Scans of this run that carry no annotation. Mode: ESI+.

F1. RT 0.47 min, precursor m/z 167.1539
56.9656 <3>;
84.9602 <100>;
102.9706 <17>;
120.9809 <4>;
125.9863 <3>;
142.9668 <3>;
143.9967 <3>;
167.1542 <14>

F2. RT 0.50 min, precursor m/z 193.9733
82.0145 <8>;
86.9943 <10>;
89.0612 <15>;
100.0248 <23>;
105.0038 <13>;
110.0091 <13>;
113.9641 <12>;
128.0194 <100>;
129.0221 <28>;
130.0185 <35>;
146.0317 <18>;
147.0325 <7>;
148.0294 <7>;
171.0403 <7>

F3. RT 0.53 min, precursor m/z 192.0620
59.0500 <5>;
82.0153 <6>;
86.9943 <6>;
100.0248 <15>;
105.0037 <8>;
110.0103 <13>;
118.0366 <4>;
128.0193 <100>;
129.0221 <16>;
130.0185 <11>;
146.0297 <19>;
147.0313 <4>;
151.0363 <5>;
169.0423 <5>

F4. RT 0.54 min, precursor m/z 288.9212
55.0231 <5>;
60.0188 <7>;
70.9551 <5>;
90.9772 <100>;
140.1451 <7>;
189.0934 <6>;
194.8420 <6>;
219.1045 <8>;
220.9350 <44>;
267.0622 <7>;
268.9851 <6>;
277.8179 <6>

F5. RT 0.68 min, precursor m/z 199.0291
55.9358 <3>;
74.0972 <25>;
78.9986 <10>;
83.0869 <3>;
97.0081 <20>;
100.0762 <8>;
106.9924 <58>;
125.0027 <100>;
128.9526 <7>;
146.9635 <4>;
158.0029 <44>;
158.9638 <3>;
174.9850 <10>;
176.0135 <24>

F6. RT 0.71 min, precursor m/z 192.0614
59.0500 <8>;
68.9836 <4>;
82.0145 <8>;
86.9933 <12>;
100.0249 <22>;
105.0037 <11>;
110.0104 <13>;
118.0352 <7>;
128.0194 <100>;
129.0222 <16>;
130.0185 <13>;
146.0298 <22>;
147.0328 <4>;
151.0356 <3>

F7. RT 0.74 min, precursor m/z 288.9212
60.9184 <2>;
64.9979 <3>;
70.9847 <2>;
90.9772 <100>;
92.9170 <3>;
97.0034 <3>;
128.9774 <2>;
220.9346 <32>

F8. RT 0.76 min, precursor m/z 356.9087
88.9493 <4>;
90.9772 <100>;
210.9974 <3>;
220.9347 <43>;
288.9217 <30>

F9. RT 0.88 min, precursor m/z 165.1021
84.9604 <100>;
100.0260 <2>;
102.9708 <14>;
120.9826 <3>;
125.9865 <4>;
143.9989 <4>;
148.0776 <3>;
165.1024 <10>

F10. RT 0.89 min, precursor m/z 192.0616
59.0500 <13>;
82.0145 <6>;
86.9943 <8>;
100.0249 <16>;
105.0037 <8>;
110.0104 <12>;
118.0353 <6>;
128.0195 <100>;
129.0206 <15>;
130.0186 <11>;
146.0299 <22>;
147.0332 <3>;
149.0236 <3>;
151.0363 <5>

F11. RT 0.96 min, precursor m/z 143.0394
59.0613 <4>;
62.9299 <14>;
70.0134 <3>;
79.0186 <17>;
84.9603 <15>;
88.0238 <13>;
95.0871 <2>;
97.0091 <2>;
101.0725 <2>;
102.9719 <3>;
103.9572 <7>;
120.0239 <13>;
121.9664 <100>

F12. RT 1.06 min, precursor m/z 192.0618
59.0500 <19>;
68.9835 <3>;
82.0145 <6>;
86.9942 <8>;
100.0248 <14>;
105.0037 <7>;
110.0103 <12>;
118.0365 <3>;
128.0194 <100>;
129.0221 <17>;
130.0184 <11>;
146.0297 <20>;
147.0332 <4>;
166.9836 <4>

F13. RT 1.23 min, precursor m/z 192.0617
59.0500 <13>;
82.0153 <5>;
86.9943 <8>;
100.0248 <14>;
105.0037 <7>;
110.0104 <12>;
118.0353 <4>;
128.0194 <100>;
129.0222 <16>;
130.0168 <13>;
146.0299 <23>;
147.0329 <5>;
151.0366 <4>;
166.9818 <4>

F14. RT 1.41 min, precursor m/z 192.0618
59.0500 <17>;
82.0152 <5>;
86.9943 <7>;
100.0249 <16>;
105.0037 <7>;
110.0090 <12>;
118.0355 <5>;
128.0195 <100>;
129.0221 <18>;
130.0169 <11>;
146.0299 <23>;
147.0311 <3>;
151.0364 <5>;
166.9813 <4>

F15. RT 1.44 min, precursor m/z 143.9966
56.9661 <3>;
59.0612 <3>;
62.9299 <16>;
79.0185 <12>;
81.0713 <3>;
84.9603 <20>;
88.0237 <9>;
102.9718 <5>;
103.9560 <9>;
120.0252 <7>;
121.9664 <100>

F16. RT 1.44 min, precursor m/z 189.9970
59.0505 <3>;
82.0153 <4>;
86.9943 <5>;
100.0260 <11>;
105.0039 <6>;
110.0091 <14>;
118.0354 <4>;
124.9598 <6>;
128.0194 <100>;
146.0299 <23>;
149.0235 <10>;
151.0369 <3>;
164.9834 <14>;
166.9814 <20>

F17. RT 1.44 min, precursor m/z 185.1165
84.9603 <100>;
98.9855 <3>;
102.9707 <20>;
107.0871 <3>;
113.9639 <7>;
120.9811 <7>;
121.1029 <3>;
125.9863 <8>;
131.9757 <2>;
143.9968 <20>;
149.0981 <3>;
162.0095 <3>;
167.1068 <3>

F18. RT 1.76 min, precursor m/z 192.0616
59.0500 <14>;
82.0144 <5>;
86.9933 <7>;
100.0248 <16>;
105.0038 <8>;
110.0090 <12>;
118.0351 <5>;
128.0194 <100>;
129.0221 <16>;
130.0168 <12>;
146.0298 <22>;
147.0332 <3>;
151.0362 <4>;
166.9813 <3>

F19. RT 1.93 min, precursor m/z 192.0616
59.0500 <15>;
82.0145 <5>;
86.9943 <7>;
100.0248 <15>;
105.0049 <7>;
110.0104 <12>;
118.0353 <5>;
128.0194 <100>;
129.0222 <16>;
130.0185 <10>;
146.0298 <22>;
147.0310 <3>;
151.0359 <5>;
166.9814 <4>

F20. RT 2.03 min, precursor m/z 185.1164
84.9603 <100>;
88.0231 <2>;
98.9859 <2>;
102.9706 <18>;
107.0859 <4>;
113.9640 <6>;
120.9812 <6>;
121.1027 <3>;
125.9864 <9>;
131.9758 <2>;
143.9968 <18>;
149.0980 <2>;
162.0093 <3>;
167.1091 <3>

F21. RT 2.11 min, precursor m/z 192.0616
59.0500 <16>;
82.0152 <5>;
86.9942 <7>;
100.0248 <13>;
105.0037 <7>;
110.0090 <13>;
118.0353 <4>;
128.0194 <100>;
129.0220 <15>;
130.0168 <13>;
146.0298 <23>;
147.0331 <3>;
151.0358 <4>;
166.9838 <4>

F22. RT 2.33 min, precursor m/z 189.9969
59.0505 <3>;
82.0152 <5>;
86.9943 <8>;
100.0249 <13>;
105.0049 <4>;
110.0091 <13>;
122.9616 <4>;
124.9597 <4>;
128.0195 <100>;
146.0299 <21>;
149.0235 <9>;
151.0356 <5>;
164.9834 <14>;
166.9815 <22>

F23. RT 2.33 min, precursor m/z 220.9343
87.0447 <100>;
90.9782 <81>;
92.1176 <12>;
100.1337 <7>;
101.0608 <11>;
111.9697 <11>;
139.9647 <8>;
149.0253 <11>;
157.9753 <9>;
201.0304 <8>

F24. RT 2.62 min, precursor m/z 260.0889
90.9353 <2>;
90.9771 <15>;
115.9179 <2>;
129.0562 <2>;
178.0501 <2>;
260.0894 <100>

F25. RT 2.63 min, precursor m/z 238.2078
58.0660 <100>;
59.0698 <3>;
162.0915 <4>;
179.0703 <4>;
189.0785 <13>;
190.0863 <36>;
191.0895 <6>;
207.0682 <2>;
220.0967 <7>

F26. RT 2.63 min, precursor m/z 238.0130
58.0660 <100>;
59.0693 <4>;
162.0917 <3>;
177.0573 <2>;
179.0705 <4>;
189.0784 <14>;
190.0863 <38>;
191.0897 <5>;
207.0654 <3>;
220.0971 <6>

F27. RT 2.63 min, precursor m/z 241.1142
58.0660 <100>;
59.0693 <34>;
163.0949 <3>;
178.0580 <2>;
180.0737 <3>;
189.0780 <2>;
190.0828 <17>;
191.0897 <39>;
192.0921 <7>;
208.0687 <3>;
221.1002 <7>;
239.1107 <11>

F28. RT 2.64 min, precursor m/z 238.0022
58.0660 <100>;
59.0694 <3>;
162.0916 <3>;
177.0546 <3>;
179.0703 <3>;
189.0786 <13>;
190.0863 <36>;
191.0895 <5>;
220.0967 <7>

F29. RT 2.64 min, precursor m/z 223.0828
87.0455 <7>;
113.9641 <17>;
131.9760 <5>;
141.9587 <14>;
149.0247 <4>;
159.9692 <15>;
163.0952 <8>;
176.0691 <5>;
189.0793 <2>;
190.0846 <18>;
191.0898 <100>;
192.0924 <17>;
206.0799 <4>;
221.1004 <37>

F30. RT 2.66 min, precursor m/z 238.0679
58.0660 <100>;
59.0693 <5>;
162.0910 <4>;
177.0569 <3>;
179.0721 <2>;
189.0783 <12>;
190.0861 <35>;
191.0924 <5>;
207.0677 <2>;
220.0966 <6>

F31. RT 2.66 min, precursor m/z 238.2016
58.0660 <100>;
59.0693 <4>;
162.0914 <4>;
179.0726 <3>;
189.0783 <11>;
190.0861 <36>;
191.0923 <5>;
207.0687 <2>;
220.0997 <5>

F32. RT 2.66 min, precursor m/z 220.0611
162.0914 <8>;
175.0630 <4>;
189.0783 <10>;
190.0862 <100>;
191.0896 <13>;
205.0734 <4>

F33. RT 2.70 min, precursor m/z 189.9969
59.0500 <4>;
82.0152 <4>;
86.9943 <6>;
100.0248 <13>;
105.0038 <5>;
110.0090 <11>;
124.9613 <4>;
128.0194 <100>;
146.0298 <24>;
149.0232 <7>;
151.0360 <5>;
162.0914 <4>;
164.9833 <13>;
166.9813 <19>

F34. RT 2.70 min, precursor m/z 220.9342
57.0712 <2>;
59.0504 <3>;
87.0447 <34>;
90.9773 <21>;
111.9696 <3>;
122.0158 <2>;
139.9649 <4>;
147.0700 <3>;
149.0248 <3>;
162.0936 <9>;
189.0810 <12>;
190.0861 <100>;
191.0923 <15>

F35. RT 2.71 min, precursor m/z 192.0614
59.0500 <14>;
68.9836 <3>;
82.0152 <4>;
86.9943 <8>;
100.0248 <14>;
105.0038 <7>;
110.0103 <12>;
118.0353 <5>;
128.0194 <100>;
129.0223 <15>;
130.0186 <12>;
146.0298 <22>;
147.0316 <4>;
151.0359 <5>

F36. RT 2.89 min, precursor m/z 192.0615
59.0500 <13>;
82.0145 <6>;
86.9943 <8>;
100.0249 <15>;
105.0037 <8>;
110.0090 <13>;
118.0353 <4>;
128.0194 <100>;
129.0221 <17>;
130.0168 <13>;
146.0299 <23>;
147.0309 <5>;
151.0361 <6>;
166.9816 <5>

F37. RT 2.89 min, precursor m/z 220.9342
50.9110 <5>;
84.9610 <8>;
87.0447 <100>;
90.9773 <52>;
111.9695 <12>;
139.9645 <9>;
164.1064 <7>;
190.0888 <31>

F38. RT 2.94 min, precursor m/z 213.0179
84.9603 <100>;
88.0772 <38>;
88.9532 <67>;
97.0664 <4>;
102.9717 <16>;
106.9648 <17>;
125.9880 <13>;
129.9805 <11>;
135.1184 <5>;
141.0012 <5>;
143.9969 <33>;
147.9916 <18>;
158.0286 <4>;
195.1399 <6>

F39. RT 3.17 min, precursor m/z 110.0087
55.0555 <13>;
67.0555 <74>;
81.0712 <27>;
108.0823 <100>

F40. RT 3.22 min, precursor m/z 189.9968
82.0144 <5>;
86.9942 <5>;
100.0248 <13>;
105.0037 <4>;
110.0089 <14>;
118.0353 <4>;
122.9615 <3>;
124.9599 <4>;
128.0194 <100>;
146.0298 <21>;
149.0235 <9>;
151.0361 <5>;
164.9833 <12>;
166.9816 <19>

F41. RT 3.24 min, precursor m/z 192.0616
59.0500 <12>;
82.0153 <5>;
86.9943 <7>;
100.0248 <16>;
105.0049 <6>;
110.0103 <13>;
118.0366 <5>;
128.0194 <100>;
129.0223 <17>;
130.0185 <13>;
146.0298 <22>;
147.0313 <3>;
151.0356 <5>;
166.9814 <3>

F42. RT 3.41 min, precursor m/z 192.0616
59.0500 <14>;
82.0145 <6>;
86.9943 <7>;
100.0248 <15>;
105.0049 <8>;
110.0103 <12>;
118.0353 <6>;
128.0194 <100>;
129.0222 <16>;
130.0185 <13>;
146.0298 <23>;
147.0308 <3>;
151.0359 <5>;
166.9814 <4>

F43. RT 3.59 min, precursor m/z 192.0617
59.0501 <12>;
68.9836 <3>;
82.0145 <5>;
86.9943 <7>;
100.0249 <15>;
105.0038 <7>;
110.0103 <13>;
118.0353 <5>;
128.0195 <100>;
129.0222 <16>;
130.0169 <11>;
146.0299 <22>;
147.0311 <4>;
151.0358 <5>

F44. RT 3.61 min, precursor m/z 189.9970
82.0152 <5>;
86.9942 <5>;
100.0248 <14>;
105.0049 <6>;
110.0103 <13>;
118.0350 <4>;
122.9633 <3>;
124.9613 <3>;
128.0194 <100>;
146.0298 <23>;
149.0234 <10>;
151.0358 <6>;
164.9833 <14>;
166.9813 <18>

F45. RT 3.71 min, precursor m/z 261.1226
57.0712 <1>;
82.0554 <1>;
90.9773 <24>;
101.0609 <1>;
103.9600 <1>;
167.0715 <1>;
217.0998 <2>;
229.0974 <19>;
230.1042 <2>;
245.0968 <7>;
246.0999 <52>;
247.1072 <8>;
261.1234 <100>

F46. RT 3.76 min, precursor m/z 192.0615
59.0500 <12>;
82.0145 <5>;
86.9944 <6>;
100.0248 <14>;
105.0039 <7>;
110.0104 <13>;
118.0352 <5>;
128.0195 <100>;
129.0222 <17>;
130.0186 <13>;
146.0299 <22>;
147.0332 <3>;
151.0358 <6>;
166.9838 <3>

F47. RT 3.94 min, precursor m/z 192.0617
59.0501 <13>;
68.9837 <3>;
82.0146 <5>;
86.9943 <8>;
100.0249 <15>;
105.0038 <7>;
110.0104 <12>;
118.0353 <4>;
128.0195 <100>;
129.0222 <17>;
130.0169 <13>;
146.0299 <25>;
147.0310 <4>;
151.0355 <5>

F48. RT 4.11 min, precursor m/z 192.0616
59.0500 <14>;
82.0145 <6>;
86.9943 <7>;
100.0249 <14>;
105.0037 <7>;
110.0090 <13>;
118.0353 <6>;
128.0195 <100>;
129.0204 <17>;
130.0184 <11>;
146.0299 <23>;
147.0309 <4>;
151.0357 <6>;
166.9816 <3>

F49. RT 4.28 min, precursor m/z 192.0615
59.0500 <12>;
82.0153 <5>;
86.9943 <7>;
100.0249 <14>;
105.0037 <8>;
110.0103 <11>;
118.0352 <5>;
128.0194 <100>;
129.0221 <15>;
130.0185 <11>;
146.0299 <22>;
147.0332 <3>;
151.0357 <5>;
166.9813 <4>

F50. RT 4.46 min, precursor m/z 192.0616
59.0500 <12>;
68.9836 <4>;
82.0153 <5>;
86.9943 <8>;
100.0248 <17>;
105.0037 <7>;
110.0103 <14>;
118.0351 <6>;
128.0194 <100>;
129.0222 <16>;
130.0185 <11>;
146.0298 <20>;
147.0330 <4>;
151.0356 <6>

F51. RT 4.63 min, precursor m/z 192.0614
59.0500 <11>;
82.0152 <5>;
86.9942 <6>;
100.0248 <15>;
105.0036 <6>;
110.0089 <13>;
118.0351 <4>;
128.0194 <100>;
129.0205 <16>;
130.0168 <12>;
146.0298 <21>;
147.0333 <3>;
151.0353 <6>;
166.9816 <3>

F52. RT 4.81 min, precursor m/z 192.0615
59.0500 <11>;
82.0145 <5>;
86.9943 <7>;
100.0248 <15>;
105.0037 <9>;
110.0104 <12>;
118.0352 <5>;
128.0194 <100>;
129.0223 <17>;
130.0186 <12>;
146.0299 <23>;
147.0311 <3>;
151.0356 <7>;
166.9813 <3>

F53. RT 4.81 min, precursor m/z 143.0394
59.0612 <4>;
62.9299 <15>;
70.0140 <2>;
79.0186 <13>;
84.9605 <3>;
88.0238 <10>;
103.9572 <9>;
120.0238 <3>;
121.9664 <100>

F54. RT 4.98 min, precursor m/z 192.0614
59.0500 <11>;
82.0153 <6>;
86.9943 <7>;
100.0248 <13>;
105.0049 <7>;
110.0103 <12>;
118.0352 <5>;
128.0194 <100>;
129.0223 <17>;
130.0186 <12>;
146.0298 <24>;
147.0310 <3>;
148.0293 <3>;
151.0355 <8>

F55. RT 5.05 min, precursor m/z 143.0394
59.0612 <4>;
62.9299 <14>;
70.0140 <3>;
79.0185 <15>;
88.0237 <12>;
103.9572 <7>;
120.0252 <3>;
121.9664 <100>

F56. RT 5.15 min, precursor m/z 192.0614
59.0500 <10>;
82.0153 <6>;
86.9943 <7>;
100.0248 <15>;
105.0037 <7>;
110.0104 <12>;
118.0352 <5>;
128.0194 <100>;
129.0222 <16>;
130.0186 <11>;
146.0298 <23>;
147.0332 <5>;
148.0293 <3>;
151.0354 <7>

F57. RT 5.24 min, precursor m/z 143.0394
59.0612 <4>;
62.9299 <14>;
79.0185 <11>;
88.0238 <8>;
103.9573 <7>;
120.0239 <3>;
121.9664 <100>

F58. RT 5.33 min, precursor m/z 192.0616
59.0500 <11>;
82.0145 <6>;
86.9943 <7>;
100.0248 <16>;
105.0037 <8>;
110.0104 <12>;
118.0352 <5>;
128.0194 <100>;
129.0222 <17>;
130.0185 <11>;
146.0298 <23>;
147.0331 <4>;
151.0354 <7>;
166.9816 <4>

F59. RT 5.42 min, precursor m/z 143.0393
59.0612 <4>;
62.9299 <14>;
70.0133 <2>;
79.0185 <16>;
88.0237 <12>;
103.9572 <8>;
120.0238 <4>;
121.9663 <100>

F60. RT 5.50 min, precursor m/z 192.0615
59.0500 <10>;
82.0153 <6>;
86.9943 <7>;
100.0249 <14>;
105.0038 <8>;
110.0104 <11>;
118.0352 <5>;
128.0194 <100>;
129.0223 <17>;
130.0186 <11>;
146.0298 <23>;
147.0333 <5>;
148.0294 <3>;
151.0356 <8>

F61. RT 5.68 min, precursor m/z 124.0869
56.9662 <5>;
70.0138 <1>;
79.0186 <12>;
81.0710 <2>;
83.0618 <3>;
84.9609 <5>;
88.0240 <12>;
96.0458 <2>;
103.0456 <1>;
106.0667 <7>;
122.0967 <67>;
124.0872 <100>

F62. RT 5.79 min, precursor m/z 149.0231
64.9281 <24>;
73.0655 <7>;
86.9934 <8>;
89.0603 <27>;
100.0248 <13>;
105.0039 <7>;
105.9554 <6>;
118.0367 <6>;
123.9646 <100>;
124.9694 <5>;
128.0194 <37>;
146.0299 <8>;
146.9824 <5>;
149.0235 <14>

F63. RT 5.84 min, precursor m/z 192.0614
59.0500 <11>;
82.0144 <4>;
86.9942 <7>;
100.0248 <14>;
105.0037 <8>;
110.0089 <13>;
118.0352 <5>;
128.0194 <100>;
129.0205 <15>;
130.0184 <11>;
146.0298 <22>;
147.0311 <3>;
148.0291 <3>;
151.0352 <8>

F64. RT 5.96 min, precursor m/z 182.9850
56.9434 <6>;
72.9386 <8>;
84.9603 <100>;
98.9847 <31>;
102.9707 <15>;
113.9640 <60>;
120.9818 <5>;
123.0819 <8>;
125.9877 <9>;
127.0157 <13>;
131.9743 <31>;
141.9606 <8>;
143.9969 <22>;
159.9693 <16>

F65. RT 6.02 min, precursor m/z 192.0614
59.0500 <11>;
82.0153 <5>;
86.9943 <7>;
100.0248 <14>;
105.0049 <7>;
110.0104 <12>;
118.0352 <5>;
128.0194 <100>;
129.0222 <17>;
130.0185 <11>;
146.0298 <23>;
147.0333 <4>;
148.0295 <2>;
151.0354 <7>

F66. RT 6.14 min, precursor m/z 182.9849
84.9603 <100>;
95.0866 <4>;
98.9847 <27>;
102.9718 <18>;
113.9640 <62>;
123.0821 <9>;
125.0610 <4>;
125.9877 <10>;
127.0172 <13>;
131.9745 <21>;
141.9601 <10>;
143.9969 <19>;
155.0485 <6>;
159.9694 <15>

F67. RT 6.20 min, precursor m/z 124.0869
56.9660 <4>;
79.0186 <17>;
81.0710 <2>;
83.0616 <3>;
84.9611 <7>;
88.0247 <12>;
89.0612 <2>;
96.0458 <3>;
106.0668 <9>;
122.0966 <69>;
124.0870 <100>

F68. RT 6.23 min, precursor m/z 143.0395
59.0613 <3>;
62.9299 <13>;
70.0140 <2>;
79.0186 <13>;
88.0238 <11>;
103.9560 <8>;
120.0238 <3>;
121.9664 <100>

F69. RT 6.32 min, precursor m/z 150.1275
68.9836 <7>;
82.0154 <12>;
86.9934 <17>;
89.0603 <91>;
100.0248 <42>;
105.0038 <19>;
110.0103 <9>;
118.0353 <16>;
123.0154 <6>;
128.0194 <100>;
129.0223 <11>;
134.0602 <10>;
146.0298 <24>;
150.1278 <89>

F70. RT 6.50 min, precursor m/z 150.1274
68.9835 <8>;
82.0144 <10>;
86.9934 <17>;
89.0603 <93>;
100.0248 <37>;
105.0037 <25>;
110.0102 <11>;
118.0351 <20>;
123.0154 <6>;
128.0194 <100>;
129.0204 <11>;
134.0617 <9>;
146.0298 <24>;
150.1278 <96>

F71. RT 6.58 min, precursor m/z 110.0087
69.0460 <55>;
69.0713 <12>;
108.0814 <100>

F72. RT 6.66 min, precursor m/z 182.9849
72.9385 <7>;
84.9604 <100>;
95.0867 <3>;
98.9847 <29>;
102.9707 <20>;
113.9641 <64>;
123.0821 <9>;
125.9864 <12>;
127.0172 <11>;
131.9744 <20>;
141.9601 <11>;
143.9967 <20>;
159.9692 <15>;
165.0929 <4>

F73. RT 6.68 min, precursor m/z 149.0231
64.9281 <24>;
86.9934 <7>;
87.0455 <5>;
89.0603 <22>;
100.0250 <15>;
105.0049 <6>;
105.9554 <5>;
118.0364 <5>;
123.9646 <100>;
124.9685 <6>;
128.0195 <37>;
146.0299 <9>;
146.9823 <6>;
149.0236 <9>

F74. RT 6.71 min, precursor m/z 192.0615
59.0500 <9>;
68.9836 <3>;
82.0144 <7>;
86.9943 <7>;
100.0248 <16>;
105.0037 <8>;
110.0103 <12>;
118.0366 <6>;
128.0194 <100>;
129.0222 <16>;
130.0185 <13>;
146.0298 <23>;
147.0312 <4>;
151.0354 <8>

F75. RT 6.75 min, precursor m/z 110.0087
67.0556 <67>;
69.0427 <15>;
69.0460 <60>;
108.0822 <100>

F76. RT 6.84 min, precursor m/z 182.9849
84.9603 <100>;
98.9846 <32>;
102.9718 <22>;
113.9640 <68>;
120.9821 <4>;
123.0821 <9>;
125.9881 <11>;
127.0171 <14>;
131.9742 <27>;
137.0976 <4>;
141.9605 <11>;
143.9986 <23>;
159.9694 <17>;
165.0932 <8>

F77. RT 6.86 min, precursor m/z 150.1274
68.9835 <5>;
82.0153 <12>;
86.9933 <14>;
89.0603 <80>;
100.0249 <42>;
105.0037 <25>;
107.0716 <5>;
110.0104 <10>;
118.0365 <13>;
128.0194 <100>;
129.0220 <12>;
134.0600 <9>;
146.0300 <23>;
150.1277 <97>

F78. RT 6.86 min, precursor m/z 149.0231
59.0505 <3>;
64.9281 <22>;
73.0662 <3>;
89.0603 <18>;
100.0250 <12>;
105.0037 <7>;
105.9554 <5>;
118.0354 <7>;
123.9646 <100>;
124.9695 <4>;
128.0195 <32>;
146.0300 <6>;
146.9806 <7>;
149.0232 <10>

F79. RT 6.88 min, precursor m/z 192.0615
59.0500 <8>;
82.0144 <5>;
86.9943 <7>;
100.0248 <14>;
105.0036 <7>;
110.0090 <11>;
118.0352 <5>;
128.0194 <100>;
129.0221 <15>;
130.0184 <12>;
146.0298 <22>;
147.0331 <4>;
148.0271 <3>;
151.0354 <7>

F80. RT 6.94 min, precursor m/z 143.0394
56.9657 <2>;
59.0613 <4>;
62.9299 <14>;
70.0134 <4>;
79.0186 <18>;
88.0238 <14>;
103.9573 <8>;
120.0240 <2>;
121.9664 <100>

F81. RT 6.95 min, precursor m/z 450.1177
50.0117 <2>;
50.0137 <2>;
135.0452 <4>;
179.0341 <23>;
180.0395 <2>;
228.0659 <14>;
255.0531 <8>;
256.0635 <5>;
287.0420 <18>;
362.0695 <4>;
392.0820 <5>;
406.0924 <31>;
407.0958 <10>;
450.1186 <100>

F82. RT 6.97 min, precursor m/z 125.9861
58.0664 <3>;
79.0556 <3>;
81.0710 <4>;
83.0615 <3>;
84.9612 <15>;
86.0618 <3>;
99.0814 <4>;
102.9716 <3>;
106.0663 <3>;
112.9512 <2>;
124.0403 <4>;
124.0781 <16>;
124.0872 <100>

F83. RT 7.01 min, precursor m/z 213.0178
84.9603 <65>;
88.0764 <34>;
88.9532 <100>;
89.0609 <4>;
93.0711 <4>;
95.0867 <4>;
102.9716 <13>;
106.9648 <18>;
119.0867 <4>;
125.9879 <20>;
129.9803 <6>;
143.9971 <38>;
147.9917 <28>;
172.1726 <4>

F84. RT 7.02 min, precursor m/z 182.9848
72.9382 <6>;
84.9604 <100>;
95.0868 <4>;
98.9847 <36>;
102.9709 <19>;
113.9640 <62>;
120.9826 <9>;
123.0814 <6>;
125.9880 <10>;
127.0173 <12>;
131.9743 <27>;
141.9602 <12>;
143.9970 <21>;
159.9693 <16>

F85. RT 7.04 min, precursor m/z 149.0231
64.9280 <19>;
86.9942 <5>;
87.0455 <4>;
89.0603 <22>;
100.0248 <13>;
105.0036 <8>;
105.9555 <5>;
118.0364 <5>;
123.9645 <100>;
124.9693 <5>;
128.0193 <32>;
146.0316 <8>;
146.9805 <9>;
149.0232 <11>

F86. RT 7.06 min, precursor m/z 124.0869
56.9660 <5>;
70.0137 <2>;
79.0186 <18>;
81.0708 <2>;
83.0617 <2>;
84.9609 <2>;
88.0238 <18>;
96.0457 <1>;
106.0668 <5>;
122.0966 <71>;
124.0870 <100>

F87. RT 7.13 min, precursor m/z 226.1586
81.9800 <2>;
84.9604 <19>;
90.9773 <63>;
95.0866 <2>;
107.0870 <2>;
113.9639 <15>;
117.9807 <2>;
131.9758 <3>;
141.9604 <9>;
143.9991 <10>;
158.9655 <2>;
159.9710 <13>;
162.0095 <8>;
226.1593 <100>

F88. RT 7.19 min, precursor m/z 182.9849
72.9385 <8>;
84.9604 <100>;
98.9846 <32>;
102.9719 <16>;
107.0869 <4>;
113.9639 <63>;
123.0819 <8>;
125.9879 <11>;
127.0159 <15>;
131.9743 <21>;
141.9604 <10>;
143.9968 <23>;
159.9691 <15>;
165.0925 <4>

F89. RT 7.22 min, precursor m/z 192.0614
59.0500 <8>;
68.9836 <3>;
82.0144 <5>;
86.9943 <7>;
100.0248 <16>;
105.0049 <6>;
110.0104 <13>;
118.0352 <5>;
128.0193 <100>;
129.0222 <16>;
130.0185 <11>;
146.0298 <23>;
147.0331 <4>;
151.0357 <8>

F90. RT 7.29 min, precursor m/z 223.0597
72.9387 <14>;
87.0448 <18>;
90.9490 <4>;
90.9779 <3>;
97.9700 <5>;
113.9640 <100>;
131.9742 <31>;
141.9586 <51>;
149.0249 <6>;
153.0547 <25>;
158.9735 <3>;
159.9691 <83>;
182.9875 <10>;
200.9737 <4>

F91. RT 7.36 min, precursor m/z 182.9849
72.9384 <5>;
84.9604 <100>;
90.9492 <4>;
98.9848 <35>;
102.9710 <22>;
113.9654 <60>;
120.9822 <5>;
123.0818 <4>;
125.9882 <10>;
127.0159 <17>;
131.9744 <19>;
141.9608 <10>;
143.9969 <20>;
159.9715 <13>

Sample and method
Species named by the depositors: Law enforcement seizures, Powder
Material: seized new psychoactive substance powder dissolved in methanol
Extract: methanol
Study: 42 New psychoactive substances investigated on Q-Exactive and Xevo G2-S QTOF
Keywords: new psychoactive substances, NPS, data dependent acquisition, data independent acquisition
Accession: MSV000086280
